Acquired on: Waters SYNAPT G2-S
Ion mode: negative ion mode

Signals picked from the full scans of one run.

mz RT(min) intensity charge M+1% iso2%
217.017 2.12 3.2e3 - - -
341.085 2.12 3.1e3 - - -
180.066 2.12 3.1e3 - - -
397.112 2.12 3.1e3 - - -
228.087 2.12 3.1e3 - - -
231.087 2.12 2.9e3 - - -
447.184 2.12 2.2e3 - - -
135.045 2.12 2.2e3 - - -
429.102 2.12 1.8e3 - - -
415.123 2.12 1.8e3 - - -
445.170 2.12 1.5e3 - - -
188.986 2.18 9.3e5 - - -
109.030 2.18 1.3e5 - - -
303.017 2.18 2.1e4 - - -
363.164 2.18 1.8e4 - - -
261.087 2.18 8.9e3 - - -
347.097 2.18 7.6e3 - - -
252.087 2.18 7.2e3 - - -
211.060 2.18 6.4e3 - - -
304.085 2.18 5.2e3 - - -
151.040 2.18 4.6e3 - - -
403.196 2.18 3.6e3 - - -
393.079 2.18 1.9e3 - - -
333.118 2.18 1.5e3 - - -
273.007 2.26 3.5e4 - - -
193.050 2.26 1.1e4 - - -
258.991 2.26 6.1e3 - - -
179.035 2.26 2.0e3 - - -
245.012 2.32 4.7e4 - - -
361.149 2.32 2.9e4 - - -
203.001 2.32 1.7e4 - - -
160.040 2.32 6.4e3 - - -
369.081 2.32 4.1e3 - - -
399.128 2.32 3.1e3 - - -
153.019 2.32 3.0e3 - - -
355.102 2.32 2.6e3 - - -
261.133 2.32 2.5e3 - - -
212.003 2.40 7.0e6 - - -
132.045 2.40 9.0e4 - - -
275.022 2.40 1.1e4 - - -
178.051 2.46 1.9e6 - - -
263.103 2.46 1.8e6 - - -
145.062 2.46 4.7e5 - - -
338.086 2.46 7.3e4 - - -
295.128 2.46 4.3e4 - - -
326.087 2.46 2.0e4 - - -
175.025 2.46 1.5e4 1 9 -
128.035 2.46 1.1e4 - - -
403.158 2.46 1.1e4 1 19 -
242.011 2.46 8.9e3 - - -
217.107 2.46 8.2e3 - - -
210.076 2.46 7.7e3 - - -
399.164 2.46 3.3e3 - - -
241.118 2.52 1.0e5 - - -
373.112 2.52 3.9e4 1 19 -
287.021 2.52 1.2e4 - - -
395.094 2.52 1.1e4 1 16 -
359.133 2.52 8.7e3 - - -
197.081 2.52 8.4e3 - - -
357.116 2.52 7.2e3 - - -
371.132 2.52 6.5e3 - - -
401.143 2.52 4.9e3 1 28 -
347.133 2.52 3.8e3 - - -
153.092 2.52 2.3e3 - - -
219.063 2.52 2.0e3 - - -
259.118 2.60 2.9e4 - - -
401.179 2.60 1.4e4 1 18 -
215.128 2.60 8.4e3 - - -
409.152 2.60 3.5e3 - - -
131.036 2.60 3.4e3 - - -
227.128 2.60 1.7e3 - - -
331.090 2.60 1.7e3 - - -
193.035 2.66 2.8e4 - - -
371.097 2.66 9.8e3 - - -
215.092 2.66 7.6e3 - - -
259.027 2.66 6.6e3 - - -
368.079 2.66 4.3e3 - - -
275.022 2.66 4.1e3 - - -
237.074 2.66 2.5e3 - - -
393.174 2.66 2.3e3 - - -
429.174 2.66 2.1e3 - - -
288.123 2.66 2.1e3 - - -
245.048 2.74 8.0e4 - - -
201.113 2.74 7.0e4 - - -
172.098 2.74 1.6e4 - - -
193.048 2.74 1.4e4 - - -
341.123 2.74 1.1e4 1 19 -
130.087 2.74 8.3e3 - - -
162.023 2.74 4.7e3 - - -
405.174 2.74 4.7e3 - - -
225.113 2.74 2.1e3 - - -
183.102 2.74 2.0e3 - - -
229.144 2.74 1.8e3 - - -
116.928 2.74 1.6e3 - - -
203.002 2.80 3.3e5 - - -
345.154 2.80 8.1e4 1 16 -
157.087 2.80 1.1e4 - - -
349.149 2.80 9.5e3 - - -
421.169 2.80 5.4e3 - - -
307.139 2.80 2.9e3 - - -
